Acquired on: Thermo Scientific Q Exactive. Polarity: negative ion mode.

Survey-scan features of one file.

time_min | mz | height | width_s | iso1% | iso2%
2.26 | 567.427 | 2.6e5 | 2 | - | -
2.26 | 78.724 | 2.6e5 | 1 | - | -
2.26 | 427.161 | 2.5e5 | 4 | - | -
2.26 | 511.364 | 2.5e5 | 5 | - | -
2.26 | 495.369 | 2.4e5 | 5 | - | -
2.26 | 353.343 | 1.2e6 | 5 | - | -
2.26 | 363.210 | 1.2e6 | 5 | 31 | -
2.26 | 635.506 | 9.7e5 | 3 | - | -
2.26 | 423.349 | 8.5e5 | 4 | - | -
2.26 | 394.333 | 8.0e5 | 5 | - | -
2.26 | 223.098 | 7.4e5 | 4 | - | -
2.26 | 459.344 | 6.3e5 | 5 | - | -
2.26 | 268.998 | 4.9e5 | 18 | - | -
2.26 | 407.317 | 4.8e5 | 5 | - | -
2.26 | 523.400 | 4.2e5 | 5 | - | -
2.26 | 783.482 | 4.0e5 | 4 | - | -
2.26 | 232.024 | 3.5e5 | 3 | - | -
2.26 | 367.349 | 3.5e5 | 4 | - | -
2.26 | 185.082 | 3.4e5 | 3 | - | -
2.26 | 369.228 | 3.0e5 | 4 | - | -
2.26 | 315.181 | 2.9e5 | 6 | - | -
2.26 | 295.192 | 2.9e5 | 2 | - | -
2.26 | 304.033 | 2.8e5 | 2 | - | -
2.27 | 359.296 | 1.5e6 | 5 | - | -
2.27 | 295.610 | 9.1e5 | 5 | - | -
2.27 | 423.221 | 7.7e5 | 5 | - | -
2.27 | 367.322 | 6.1e5 | 5 | - | -
2.27 | 654.303 | 5.6e5 | 5 | - | -
2.27 | 465.358 | 5.2e5 | 3 | - | -
2.27 | 411.202 | 4.1e5 | 3 | - | -
2.27 | 649.614 | 4.0e5 | 2 | - | -
2.27 | 413.218 | 3.6e5 | 5 | - | -
2.27 | 345.119 | 3.5e5 | 4 | - | -
2.27 | 432.325 | 3.5e5 | 3 | - | -
2.27 | 443.302 | 3.3e5 | 5 | - | -
2.27 | 371.207 | 3.1e5 | 5 | - | -
2.27 | 421.333 | 3.0e5 | 4 | - | -
2.27 | 633.488 | 1.8e6 | 3 | 46 | -
2.27 | 409.332 | 1.6e6 | 5 | 36 | -
2.27 | 306.243 | 9.1e5 | 5 | - | -
2.27 | 281.103 | 7.0e5 | 2 | - | -
2.27 | 315.233 | 6.6e5 | 4 | - | -
2.27 | 481.390 | 5.1e5 | 4 | - | -
2.27 | 354.301 | 4.3e5 | 2 | - | -
2.27 | 525.380 | 3.7e5 | 4 | - | -
2.27 | 363.253 | 3.7e5 | 1 | - | -
2.28 | 467.374 | 1.5e6 | 6 | 41 | -
2.28 | 437.364 | 8.4e5 | 5 | 38 | -
2.28 | 415.234 | 4.8e5 | 3 | - | -
2.28 | 511.400 | 4.3e5 | 6 | - | -
2.28 | 289.092 | 3.7e5 | 2 | - | -
2.28 | 225.077 | 3.5e5 | 2 | - | -
2.28 | 539.396 | 3.4e5 | 6 | - | -
2.28 | 355.103 | 2.6e5 | 2 | - | -
2.28 | 339.210 | 1.5e6 | 5 | - | -
2.28 | 303.032 | 1.4e6 | 4 | - | -
2.28 | 626.271 | 1.0e6 | 5 | - | -
2.28 | 581.551 | 7.6e5 | 4 | - | -
2.28 | 342.247 | 5.5e5 | 3 | - | -
2.28 | 365.207 | 4.9e5 | 4 | - | -
2.28 | 341.206 | 4.8e5 | 2 | - | -
2.28 | 371.281 | 4.6e5 | 6 | - | -
2.28 | 325.094 | 4.5e5 | 2 | - | -
2.28 | 629.457 | 4.0e5 | 2 | - | -
2.28 | 605.458 | 4.0e5 | 3 | - | -
2.28 | 429.213 | 3.6e5 | 2 | - | -
2.29 | 609.489 | 1.8e6 | 3 | 44 | -
2.29 | 399.221 | 1.1e6 | 5 | - | -
2.29 | 593.551 | 9.1e5 | 4 | 62 | -
2.29 | 229.181 | 8.8e5 | 10 | - | -
2.29 | 225.113 | 8.4e5 | 8 | - | -
2.29 | 273.062 | 7.3e5 | 8 | - | -
2.29 | 469.390 | 6.2e5 | 5 | - | -
2.29 | 82.954 | 5.9e5 | 5 | - | -
2.29 | 785.497 | 5.6e5 | 5 | - | -
2.29 | 383.171 | 4.9e5 | 4 | - | -
2.29 | 282.900 | 4.8e5 | 5 | - | -
2.29 | 226.916 | 1.7e6 | 5 | - | -
2.29 | 303.438 | 1.2e6 | 3 | - | -
2.29 | 591.535 | 1.2e6 | 3 | - | -
2.29 | 194.906 | 1.0e6 | 3 | - | -
2.29 | 279.379 | 8.6e5 | 2 | - | -
2.29 | 296.268 | 7.6e5 | 6 | - | -
2.29 | 230.013 | 7.0e5 | 3 | - | -
2.29 | 615.535 | 6.8e5 | 4 | - | -
2.29 | 590.523 | 6.4e5 | 5 | - | -
2.29 | 326.187 | 6.1e5 | 4 | - | -
2.29 | 73.250 | 5.9e5 | 3 | - | -
2.29 | 266.151 | 5.8e5 | 3 | - | -
2.29 | 385.236 | 5.7e5 | 5 | - | -
2.29 | 282.100 | 5.5e5 | 5 | - | -
2.29 | 323.295 | 4.8e5 | 5 | - | -
2.29 | 207.012 | 4.0e5 | 2 | - | -
2.29 | 169.014 | 2.7e5 | 4 | - | -
2.30 | 314.975 | 1.5e6 | 5 | - | -
2.30 | 257.067 | 1.0e6 | 9 | - | -
2.30 | 171.012 | 9.4e5 | 3 | - | -
2.30 | 255.360 | 9.1e5 | 1 | - | -
2.30 | 150.056 | 8.2e5 | 3 | - | -
2.30 | 124.991 | 5.6e5 | 3 | - | -
2.30 | 249.022 | 3.9e5 | 3 | - | -
2.30 | 383.190 | 2.8e5 | 3 | - | -
2.30 | 208.976 | 2.2e5 | 2 | - | -
2.30 | 345.282 | 1.1e6 | 5 | - | -
2.30 | 303.030 | 1.0e6 | 3 | - | -
2.30 | 203.002 | 7.7e5 | 3 | - | -
2.30 | 297.063 | 5.8e5 | 1 | - | -
2.30 | 256.108 | 4.6e5 | 1 | - | -
2.31 | 319.242 | 1.4e6 | 5 | - | -
2.31 | 254.623 | 1.1e6 | 5 | - | -
2.31 | 286.604 | 9.5e5 | 5 | - | -
2.31 | 284.086 | 8.0e5 | 3 | - | -
2.31 | 515.305 | 6.2e5 | 4 | - | -
2.31 | 357.119 | 6.2e5 | 10 | - | -
2.31 | 251.023 | 5.2e5 | 2 | - | -
2.31 | 589.518 | 1.5e6 | 5 | - | -
2.31 | 562.492 | 1.1e6 | 3 | - | -
2.31 | 96.960 | 1.0e6 | 4 | - | -
2.31 | 231.051 | 8.7e5 | 11 | - | -
2.31 | 293.248 | 7.4e5 | 6 | - | -
2.31 | 480.279 | 6.6e5 | 2 | - | -
2.31 | 421.227 | 6.1e5 | 5 | - | -
2.31 | 283.628 | 5.3e5 | 5 | - | -
2.31 | 495.406 | 3.0e5 | 7 | - | -
2.31 | 469.281 | 2.9e5 | 8 | - | -
2.32 | 365.268 | 1.5e6 | 7 | 39 | -
2.32 | 233.013 | 1.2e6 | 2 | - | -
2.32 | 253.108 | 1.2e6 | 5 | - | -
2.32 | 446.328 | 1.1e6 | 5 | - | -
2.32 | 919.562 | 1.0e6 | 5 | - | -
2.32 | 168.066 | 9.3e5 | 3 | - | -
2.32 | 439.343 | 8.7e5 | 6 | - | -
2.32 | 256.366 | 8.2e5 | 3 | - | -
2.32 | 377.236 | 7.7e5 | 4 | - | -
2.32 | 451.343 | 7.6e5 | 8 | - | -
2.32 | 448.137 | 7.2e5 | 5 | - | -
2.32 | 182.046 | 7.1e5 | 4 | - | -
2.32 | 331.104 | 7.0e5 | 5 | - | -
2.32 | 259.232 | 6.7e5 | 2 | - | -
2.32 | 282.402 | 5.4e5 | 2 | - | -
2.32 | 381.301 | 1.7e6 | 5 | - | -
2.32 | 395.317 | 1.6e6 | 7 | - | -
2.32 | 112.972 | 8.7e5 | 3 | - | -
2.32 | 467.338 | 8.1e5 | 6 | - | -
2.32 | 801.493 | 7.6e5 | 2 | - | -
2.32 | 469.354 | 6.3e5 | 13 | - | -
2.32 | 379.286 | 5.2e5 | 7 | - | -
2.32 | 275.201 | 5.1e5 | 3 | - | -
2.32 | 437.328 | 5.1e5 | 3 | - | -
2.32 | 401.145 | 4.8e5 | 1 | - | -
2.33 | 284.114 | 1.7e6 | 4 | - | -
2.33 | 327.109 | 1.3e6 | 6 | - | -
2.33 | 423.311 | 8.6e5 | 5 | - | -
2.33 | 253.073 | 7.6e5 | 8 | - | -
2.33 | 345.228 | 5.1e5 | 4 | - | -
2.33 | 325.274 | 1.4e6 | 6 | - | -
2.33 | 411.312 | 1.1e6 | 8 | - | -
2.33 | 278.222 | 1.1e6 | 5 | - | -
2.33 | 375.221 | 8.6e5 | 5 | - | -
2.33 | 295.610 | 8.4e5 | 6 | - | -
2.33 | 380.255 | 7.2e5 | 5 | - | -
2.33 | 384.312 | 6.1e5 | 5 | - | -
2.33 | 280.385 | 6.0e5 | 2 | - | -
2.33 | 309.272 | 5.3e5 | 2 | - | -
2.33 | 429.177 | 5.3e5 | 3 | - | -
2.33 | 554.524 | 4.9e5 | 2 | - | -
2.33 | 383.135 | 4.7e5 | 7 | - | -
2.33 | 327.043 | 4.2e5 | 2 | - | -
2.33 | 429.286 | 2.5e5 | 1 | - | -
2.34 | 275.046 | 1.6e6 | 4 | - | -
2.34 | 409.296 | 1.5e6 | 6 | - | -
2.34 | 388.156 | 1.1e6 | 10 | - | -
2.34 | 553.520 | 8.0e5 | 5 | - | -
2.34 | 481.353 | 7.3e5 | 5 | - | -
2.34 | 525.488 | 5.9e5 | 3 | - | -
2.34 | 509.385 | 5.2e5 | 2 | - | -
2.34 | 465.322 | 4.2e5 | 6 | - | -
2.34 | 382.305 | 3.9e5 | 5 | - | -
2.34 | 295.082 | 3.8e5 | 8 | - | -
2.34 | 525.416 | 3.8e5 | 7 | - | -
2.34 | 271.082 | 1.4e6 | 18 | - | -
2.34 | 403.197 | 1.0e6 | 7 | - | -
2.34 | 201.150 | 9.3e5 | 5 | - | -
2.34 | 355.322 | 6.1e5 | 4 | - | -
2.34 | 396.320 | 5.7e5 | 6 | - | -
2.34 | 151.040 | 5.6e5 | 9 | - | -
2.34 | 325.094 | 5.2e5 | 6 | - | -
2.34 | 415.161 | 4.5e5 | 2 | - | -
2.34 | 282.154 | 4.4e5 | 2 | - | -
2.35 | 348.203 | 6.6e5 | 3 | - | -
2.35 | 299.222 | 5.5e5 | 5 | - | -
2.35 | 199.025 | 4.4e5 | 3 | - | -
2.35 | 154.015 | 4.0e5 | 2 | - | -
2.35 | 273.172 | 2.9e5 | 2 | - | -
2.35 | 655.422 | 1.7e6 | 8 | 40 | -
2.35 | 309.170 | 1.1e6 | 7 | - | -
2.35 | 317.160 | 1.0e6 | 7 | - | -
2.35 | 453.395 | 7.5e5 | 5 | - | -
2.35 | 166.051 | 6.9e5 | 4 | - | -
2.35 | 287.078 | 5.0e5 | 8 | - | -
